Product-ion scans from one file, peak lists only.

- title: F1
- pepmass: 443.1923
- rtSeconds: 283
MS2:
101.0282, 5
131.0346, 50
163.0773, 5
223.0968, 8
253.1443, 4
297.1352, 100
298.1362, 21
299.1385, 4
315.1414, 11
329.1599, 16
330.1646, 2
411.1658, 4
443.1913, 58
